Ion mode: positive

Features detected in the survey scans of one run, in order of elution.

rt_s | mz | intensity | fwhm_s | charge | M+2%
163 | 516.308 | 1.7e4 | 2 | 2 | -
163 | 465.923 | 1.5e4 | 2 | 3 | -
163 | 682.008 | 1.4e4 | 2 | - | -
163 | 682.342 | 7.1e3 | 2 | - | -
163 | 512.262 | 5.4e3 | 3 | - | -
163 | 521.244 | 4.8e3 | 2 | 2 | -
164 | 524.608 | 1.0e4 | 1 | 3 | -
164 | 321.643 | 7.0e3 | 2 | - | -
164 | 428.183 | 2.5e4 | 2 | 3 | -
164 | 591.809 | 2.0e4 | 2 | 2 | -
164 | 641.772 | 1.3e4 | 2 | 2 | -
164 | 395.544 | 1.0e4 | 2 | - | -
164 | 321.391 | 9.9e3 | 2 | 2 | -
164 | 386.167 | 8.2e3 | 2 | 1 | -
164 | 585.768 | 7.9e3 | 1 | - | -
164 | 633.786 | 7.4e3 | 2 | 2 | -
164 | 491.930 | 5.8e3 | 2 | 3 | -
164 | 440.835 | 5.2e3 | 2 | 3 | -
164 | 413.880 | 2.2e4 | 2 | 3 | -
164 | 407.524 | 9.5e3 | 2 | - | -
164 | 490.784 | 5.8e3 | 3 | 2 | -
165 | 670.843 | 2.1e4 | 2 | 2 | -
165 | 456.686 | 1.7e4 | 2 | 2 | -
165 | 460.214 | 1.3e4 | 2 | 3 | -
165 | 488.683 | 1.2e4 | 2 | 2 | -
165 | 400.582 | 1.2e4 | 2 | 3 | -
165 | 701.336 | 8.5e3 | 2 | 2 | -
165 | 426.531 | 6.4e3 | 2 | 3 | -
165 | 345.411 | 5.6e3 | 2 | - | -
165 | 126.992 | 5.1e3 | 7 | - | -
165 | 371.133 | 1.9e4 | 2 | 2 | -
165 | 455.975 | 1.7e4 | 3 | 2 | -
165 | 365.185 | 1.7e4 | 2 | - | -
165 | 874.408 | 1.2e4 | 2 | 1 | -
165 | 365.384 | 8.8e3 | 2 | - | -
165 | 620.319 | 6.9e3 | 3 | 2 | -
165 | 304.794 | 6.6e3 | 2 | - | -
165 | 703.311 | 6.1e3 | 2 | - | -
165 | 607.633 | 5.6e3 | 2 | 3 | -
165 | 437.712 | 5.5e3 | 2 | - | -
